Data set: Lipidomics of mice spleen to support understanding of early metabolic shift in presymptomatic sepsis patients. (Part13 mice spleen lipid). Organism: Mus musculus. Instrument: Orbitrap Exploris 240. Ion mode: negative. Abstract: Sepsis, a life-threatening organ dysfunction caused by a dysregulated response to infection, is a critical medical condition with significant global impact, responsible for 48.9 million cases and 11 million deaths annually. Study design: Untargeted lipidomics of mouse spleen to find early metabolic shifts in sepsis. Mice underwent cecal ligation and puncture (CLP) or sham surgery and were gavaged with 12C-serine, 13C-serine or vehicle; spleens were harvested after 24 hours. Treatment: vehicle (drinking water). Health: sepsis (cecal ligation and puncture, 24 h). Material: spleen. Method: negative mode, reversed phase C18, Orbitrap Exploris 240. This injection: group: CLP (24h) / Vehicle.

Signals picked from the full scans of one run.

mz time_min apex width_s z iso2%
417.135 1.35 1.4e6 3 1 6
297.047 1.35 1.4e6 7 - -
551.983 1.35 1.1e6 3 1 56
373.045 1.35 1.0e6 3 1 16
210.950 1.36 9.9e5 31 - -
511.962 1.37 1.0e6 7 - -
573.390 1.41 2.9e6 4 1 6
577.085 1.43 3.1e7 5 1 27
596.009 1.43 1.0e7 5 1 57
585.981 1.43 6.4e6 5 1 81
606.038 1.43 5.6e6 5 1 27
976.150 1.43 4.3e6 3 1 65
223.028 1.43 4.3e6 3 - -
239.060 1.43 3.7e6 3 - -
1012.127 1.43 1.9e6 3 1 96
202.079 1.43 1.8e6 5 1 -
589.977 1.43 1.6e6 6 1 20
993.202 1.43 1.4e6 4 1 83
452.278 1.43 1.3e6 4 1 -
645.992 1.43 9.4e5 5 1 65
373.045 1.44 2.6e6 3 1 17
678.978 1.49 1.2e6 3 1 -
426.103 1.51 1.3e6 4 1 62
473.073 1.80 3.5e6 4 1 16
491.998 1.80 1.3e6 4 1 45
568.362 1.92 2.7e6 5 1 6
659.999 2.00 6.5e6 7 1 106
1161.164 2.00 2.7e6 4 - -
202.079 2.00 2.5e6 5 1 -
663.995 2.00 2.4e6 7 1 25
651.104 2.02 2.9e7 6 1 37
239.060 2.02 1.4e7 4 - -
223.028 2.02 8.4e6 4 - -
313.078 2.02 5.9e6 4 1 13
1124.187 2.02 3.7e6 4 1 99
1162.163 2.02 3.1e6 4 1 53
480.309 2.02 2.8e6 4 1 -
581.140 2.02 2.5e6 4 1 32
1141.239 2.02 2.4e6 4 1 85
1160.164 2.02 2.3e6 4 - -
240.059 2.02 1.8e6 3 1 -
571.111 2.02 1.8e6 5 1 60
241.056 2.02 1.5e6 4 - -
224.027 2.02 1.0e6 5 - -
697.973 2.02 1.0e6 5 1 57
225.025 2.02 8.8e5 3 - -
670.028 2.04 7.7e6 7 1 70
680.057 2.04 4.2e6 6 1 37
490.111 2.14 2.1e6 3 1 98
454.134 2.15 3.6e6 3 1 63
311.169 2.17 1.4e6 4 1 6
667.533 2.18 1.8e7 4 1 10
666.536 2.18 4.0e6 4 - -
445.238 2.18 3.6e6 6 1 4
304.914 2.18 1.4e6 116 - -
325.184 2.18 1.2e6 5 1 4
206.973 2.21 2.9e6 18 1 -
567.088 2.22 1.1e7 3 1 35
521.082 2.22 3.5e6 3 1 33
454.134 2.23 4.4e6 5 1 60
490.111 2.23 2.3e6 5 1 85
303.233 2.23 9.0e5 3 1 -
557.059 2.24 9.0e5 3 1 70
635.075 2.24 8.8e5 4 1 25
671.099 2.26 1.6e6 4 1 44
577.085 2.35 2.1e7 5 1 30
585.981 2.35 9.9e6 5 1 87
497.093 2.35 8.9e6 5 1 54
596.009 2.35 8.8e6 5 1 65
575.109 2.35 3.0e6 6 1 -
589.976 2.35 2.7e6 5 1 20
606.038 2.35 2.3e6 6 1 30
976.150 2.35 1.8e6 3 1 76
501.087 2.35 1.1e6 5 1 -
549.090 2.35 1.0e6 5 1 53
461.116 2.37 5.8e7 4 1 25
507.121 2.37 2.8e7 5 1 27
202.079 2.37 3.8e6 4 1 -
465.111 2.37 1.5e6 4 1 -
923.238 2.37 1.4e6 4 - -
924.240 2.37 1.3e6 4 1 45
203.087 2.37 1.1e6 5 - -
524.111 2.37 9.4e5 5 1 29
811.319 2.39 8.8e5 3 1 36
642.015 2.42 9.2e5 5 1 55
623.090 2.43 2.6e6 4 1 30
631.986 2.43 9.4e5 5 1 93
465.304 2.69 9.7e5 5 1 3
745.048 2.91 3.9e6 8 - -
771.992 2.91 1.2e6 7 1 60
725.122 2.92 2.3e7 6 1 45
734.018 2.92 6.3e6 7 1 103
754.076 2.92 3.3e6 7 1 40
747.045 2.92 2.4e6 8 1 24
1308.202 2.92 2.1e6 5 1 -
313.078 2.93 2.9e7 5 1 14
655.159 2.93 1.4e7 4 1 43
239.060 2.93 5.0e6 5 - -
645.130 2.93 3.8e6 5 1 68
202.079 2.93 2.9e6 6 1 -
223.028 2.93 2.7e6 5 - -
387.097 2.93 2.6e6 5 1 17
297.047 2.93 2.2e6 5 - -
1289.277 2.93 1.6e6 5 1 -
681.155 2.93 1.2e6 5 1 40
1272.225 2.94 2.7e6 5 1 -
744.047 2.96 5.8e6 8 - -
746.045 2.96 4.7e6 8 - -
482.166 3.01 3.0e6 4 1 62
473.270 3.01 9.2e5 4 1 -
595.101 3.03 1.9e6 4 1 40
492.194 3.03 1.1e6 4 1 31
482.166 3.11 3.2e6 3 1 63
518.143 3.11 2.5e6 3 1 88
473.270 3.14 2.4e6 7 1 5
723.595 3.16 1.8e7 4 1 11
722.598 3.16 4.1e6 4 - -
393.277 3.16 2.1e6 3 1 37
325.184 3.16 2.1e6 4 1 4
311.169 3.16 2.0e6 4 1 5
421.226 3.16 1.4e6 5 1 -
339.200 3.16 1.1e6 4 1 6
808.573 3.16 9.4e5 4 1 12
297.153 3.16 9.1e5 4 1 5
671.099 3.18 1.5e6 4 1 43
641.107 3.20 2.1e6 3 1 38
482.166 3.21 3.4e6 3 1 66
518.142 3.21 2.6e6 3 1 85
206.973 3.21 2.0e6 45 - -
665.136 3.23 9.6e5 3 1 27
521.083 3.24 5.6e6 4 1 33
725.125 3.24 2.7e6 3 1 39
647.109 3.24 1.9e6 3 1 61
611.133 3.24 1.9e6 4 1 42
581.140 3.24 1.9e6 8 1 30
700.020 3.26 1.0e6 4 1 75
681.096 3.26 1.0e6 4 1 44
445.084 3.27 2.5e7 4 1 24
680.057 3.27 3.9e6 4 1 34
571.111 3.27 3.1e6 4 1 62
535.134 3.27 2.3e6 4 1 33
202.079 3.27 1.6e6 5 1 -
651.103 3.28 1.2e7 4 1 37
670.028 3.28 9.2e6 4 1 66
659.999 3.28 4.3e6 4 1 100
663.994 3.28 1.6e6 3 1 18
649.131 3.28 9.0e5 3 1 -
521.083 3.46 1.2e7 4 1 32
727.098 3.46 7.3e6 4 1 45
746.026 3.46 5.6e6 4 1 79
725.125 3.46 4.9e6 4 1 -
735.997 3.46 4.4e6 4 1 104
611.133 3.46 3.4e6 4 1 44
739.992 3.46 2.0e6 4 1 21
756.054 3.46 1.9e6 4 1 54
647.109 3.46 1.8e6 4 1 76
674.128 3.46 1.7e6 4 1 32
202.079 3.46 1.6e6 4 1 -
810.034 3.73 5.7e6 8 - -
818.065 3.73 5.1e6 8 1 74
809.037 3.73 3.6e6 8 - -
828.095 3.73 2.3e6 6 - -
830.095 3.73 1.5e6 6 - -
865.502 3.74 1.2e6 5 1 22
313.078 3.75 2.4e7 4 1 12
239.060 3.75 1.6e7 4 - -
387.097 3.75 1.2e7 4 1 20
719.149 3.75 7.4e6 5 1 78
223.028 3.75 5.9e6 4 - -
202.079 3.75 5.5e6 3 1 -
1420.264 3.75 1.9e6 5 1 -
297.047 3.75 1.7e6 4 1 20
241.056 3.75 1.6e6 4 - -
203.087 3.75 1.3e6 4 - -
224.027 3.75 1.1e6 3 - -
729.178 3.76 4.8e7 4 1 48
799.141 3.76 1.6e7 6 1 50
240.059 3.76 2.3e6 3 - -
755.174 3.76 2.0e6 5 1 44
829.097 3.76 1.5e6 6 - -
1456.240 3.76 1.4e6 6 1 -
1437.315 3.76 1.4e6 5 1 -
846.011 3.76 9.7e5 8 - -
519.103 3.77 4.5e6 4 1 31
808.037 3.78 5.0e6 8 - -
811.035 3.78 3.4e6 8 1 37
822.062 3.78 1.3e6 8 - -
443.247 3.79 9.2e5 5 1 11
725.121 3.80 1.3e6 4 1 41
744.047 3.82 9.7e5 4 1 71
595.101 3.89 9.3e5 5 1 39
841.502 3.94 1.1e6 4 1 15
595.101 4.03 8.2e6 4 1 42
444.106 4.03 1.3e6 5 1 102
817.502 4.06 1.9e6 5 1 14
206.973 4.11 2.7e6 55 1 -
818.065 4.11 1.8e6 3 1 80
828.094 4.11 1.2e6 3 1 57
249.978 4.11 1.0e6 3 - -
235.926 4.11 8.8e5 3 - -
799.142 4.12 1.4e6 7 1 51
739.156 4.15 2.1e6 5 1 40
748.052 4.15 1.5e6 4 1 98
758.080 4.15 9.0e5 5 1 69
793.502 4.29 2.6e6 5 1 14
905.113 4.36 1.0e6 7 1 65
916.007 4.39 1.4e6 7 1 49
914.009 4.40 1.1e6 7 1 -
743.139 4.42 5.2e6 7 1 56
769.502 4.43 2.5e6 5 1 14
671.099 4.43 1.9e6 9 1 45
202.079 4.43 8.8e5 7 1 -
755.096 4.45 6.3e6 5 1 46
763.992 4.45 4.2e6 5 1 104
774.021 4.45 2.7e6 5 1 69
767.988 4.45 1.8e6 5 1 24
727.101 4.45 1.2e6 5 1 50
755.961 4.45 1.2e6 5 1 52
753.964 4.45 1.0e6 4 1 -
564.344 4.51 9.6e5 5 1 8
886.051 4.73 2.9e6 10 - -
874.160 4.74 9.6e6 8 - -
876.158 4.75 4.0e6 8 - -
902.114 4.75 1.9e6 7 1 -
820.186 4.75 1.9e6 5 1 48
203.087 4.75 1.2e6 5 - -
897.081 4.75 8.7e5 8 1 -
803.196 4.76 5.4e7 5 1 59
239.060 4.76 4.1e7 5 - -
793.168 4.76 7.2e6 5 1 89
202.079 4.76 4.2e6 5 1 -
829.193 4.76 1.5e6 5 1 80
223.028 4.77 1.6e7 5 - -
313.078 4.77 8.1e6 5 1 14
387.097 4.77 5.8e6 5 1 17
240.059 4.77 5.5e6 5 1 8
241.056 4.77 4.1e6 5 - -
224.027 4.77 2.1e6 5 1 -
225.025 4.77 1.4e6 5 - -
873.159 4.79 1.2e7 8 - -
875.158 4.79 8.0e6 8 - -
877.157 4.79 1.7e6 8 - -
892.084 4.80 4.2e6 9 1 101
884.053 4.81 5.6e6 10 1 -
882.055 4.81 4.6e6 10 1 -
887.051 4.81 1.4e6 10 1 26
920.030 4.81 1.1e6 10 - -
819.517 4.86 1.3e6 6 1 19
743.139 4.92 4.5e6 5 1 50
916.006 4.92 2.4e6 5 1 48
924.037 4.92 1.1e6 5 1 79
789.144 4.93 6.7e6 5 1 59
671.099 4.93 4.5e6 5 1 45
905.113 4.93 2.5e6 5 1 59
914.009 4.93 2.1e6 5 1 -
821.533 5.12 9.4e5 5 1 16
795.518 5.15 1.6e6 5 1 12
695.130 5.16 4.6e6 6 1 34
714.054 5.16 2.8e6 6 1 67
704.026 5.16 2.3e6 6 1 100
724.083 5.16 8.9e5 5 1 35
409.311 5.18 9.6e5 5 1 5
868.003 5.29 2.2e6 5 1 -
779.115 5.30 4.9e6 5 1 90
878.032 5.30 4.4e6 5 1 92
859.108 5.30 4.1e6 5 1 69
870.001 5.30 2.8e6 5 1 61
202.079 5.30 1.9e6 6 1 -
888.061 5.30 1.3e6 6 1 55
743.139 5.31 3.0e7 5 1 57
857.132 5.31 5.0e6 6 1 -
806.134 5.31 4.4e6 5 1 60
771.518 5.34 3.0e6 6 1 12
806.497 5.37 1.2e6 6 1 14
832.099 5.41 1.3e6 6 1 72
813.175 5.42 2.6e6 6 1 48
893.155 5.42 1.1e6 5 1 74
822.070 5.43 2.0e6 6 1 105
249.978 5.52 1.0e6 3 - -
235.926 5.52 9.5e5 3 - -
888.061 5.53 1.2e6 7 1 58
857.518 5.54 3.1e6 5 1 16
743.139 5.55 4.7e6 5 1 57
859.105 5.55 2.6e6 5 1 62
878.032 5.55 2.4e6 6 1 91
857.132 5.55 1.3e6 5 1 -
870.001 5.55 1.2e6 5 1 49
868.003 5.55 1.1e6 5 1 -
206.973 5.59 3.0e6 76 1 -
893.155 5.68 1.1e6 7 1 76
874.560 5.68 9.7e5 13 - -
883.533 5.69 2.9e6 6 1 16
782.497 5.74 1.7e6 7 1 13
1009.127 5.84 9.9e5 7 1 77
1028.049 5.84 8.8e5 6 1 101
893.155 5.85 2.0e6 6 1 74
769.148 5.88 1.1e6 5 1 47
789.144 5.97 3.6e6 6 1 57
857.131 5.97 2.7e6 7 1 -
779.115 5.97 1.6e6 6 1 90
743.139 5.98 3.4e6 6 1 55
859.105 5.98 2.7e6 6 1 66
878.032 5.98 2.2e6 7 1 86
870.001 5.98 2.1e6 6 1 52
868.003 5.98 1.8e6 5 1 -
800.544 5.99 1.1e6 15 1 15
845.146 6.08 1.5e6 4 1 52
854.042 6.08 8.6e5 4 1 107
850.560 6.09 4.1e6 7 1 16
797.165 6.09 2.9e6 5 1 56
786.507 6.09 1.3e6 9 1 13
746.169 6.09 8.7e5 5 1 56
611.133 6.10 2.0e6 6 1 40
729.177 6.11 1.9e7 6 1 49
521.082 6.11 2.7e6 6 1 29
969.101 6.13 2.6e6 11 1 34
223.028 6.15 1.3e7 5 - -
202.079 6.15 2.9e6 8 1 -
225.025 6.15 1.5e6 5 - -
903.211 6.15 1.4e6 6 1 71
387.097 6.15 1.3e6 6 1 31
877.215 6.16 5.1e7 5 1 71
239.060 6.16 3.1e7 5 - -
313.078 6.16 1.4e7 5 1 14
947.178 6.16 1.2e7 10 1 73
867.186 6.16 6.4e6 6 1 97
240.059 6.16 4.3e6 5 1 6
241.056 6.16 3.1e6 5 - -
894.205 6.16 2.1e6 6 1 79
976.133 6.16 1.9e6 9 1 64
224.027 6.16 1.7e6 5 - -
297.047 6.16 1.3e6 5 1 17
893.155 6.16 1.1e6 5 1 57
958.072 6.22 5.3e6 12 1 59
956.074 6.22 4.1e6 12 1 -
966.103 6.22 3.8e6 11 1 99
810.035 6.29 5.1e6 7 1 44
521.083 6.29 1.0e6 7 1 28
729.178 6.31 3.2e7 6 1 51
593.122 6.31 1.4e7 6 1 41
719.149 6.31 8.0e6 7 1 81
797.165 6.31 7.0e6 8 1 -
683.172 6.31 6.4e6 6 1 47
808.037 6.31 4.4e6 7 1 -
799.143 6.32 5.9e6 7 1 56
746.168 6.32 3.5e6 7 1 48
818.066 6.34 6.6e6 7 1 82
828.094 6.34 2.9e6 3 1 59
826.560 6.35 3.8e6 7 1 14
817.157 6.35 1.1e6 5 1 68
773.533 6.50 9.9e5 7 - -
869.554 6.52 9.3e5 7 - -
799.138 6.53 1.8e7 6 1 54
818.065 6.53 1.6e7 6 1 75
810.034 6.53 7.9e6 5 1 42
808.037 6.53 7.1e6 5 1 -
762.507 6.53 1.5e6 6 1 13
828.094 6.55 9.2e6 8 1 47
797.165 6.55 7.0e6 8 1 -
740.546 6.55 2.2e6 7 1 14
756.175 6.55 1.9e6 6 1 27
773.068 6.55 1.2e6 7 - -
774.069 6.55 1.0e6 5 - -
816.070 6.55 9.9e5 6 1 -
719.149 6.56 1.2e7 6 1 84
746.168 6.56 6.4e6 7 1 50
202.079 6.56 5.3e6 7 1 -
755.174 6.56 2.0e6 6 - -
521.082 6.56 1.3e6 7 - -
775.066 6.56 9.9e5 7 1 41
593.122 6.57 1.9e8 7 1 42
683.172 6.57 3.2e7 7 1 48
203.087 6.57 1.8e6 6 - -
594.171 6.57 9.4e5 4 - -
639.127 6.58 6.5e6 7 1 41
729.177 6.58 2.6e6 8 1 55
893.155 6.61 1.4e6 20 1 75
546.189 6.63 6.4e6 7 1 91
249.978 6.63 1.0e6 5 - -
235.926 6.63 8.7e5 7 - -
556.218 6.65 3.0e6 5 1 62
550.183 6.65 1.9e6 7 1 12
600.225 6.65 1.4e6 5 1 62
547.322 6.65 1.3e6 5 1 10
206.973 6.66 7.9e6 13 1 2
591.329 6.68 2.1e6 6 1 8
221.025 6.68 1.1e6 12 - -
815.553 6.75 9.3e5 9 1 12
747.565 6.76 9.0e6 7 1 11
817.157 6.76 9.0e5 6 1 70
850.560 6.81 5.8e6 8 1 21
750.529 6.89 2.1e6 8 1 12
782.637 6.98 1.3e6 8 1 13
876.575 7.02 1.1e6 10 1 18
834.528 7.04 6.8e6 9 1 16
219.845 7.05 8.8e5 31 - -
776.544 7.16 4.8e6 17 1 13
896.089 7.16 1.3e6 5 1 104
887.193 7.17 2.8e6 7 1 59
906.118 7.17 1.3e6 7 1 83
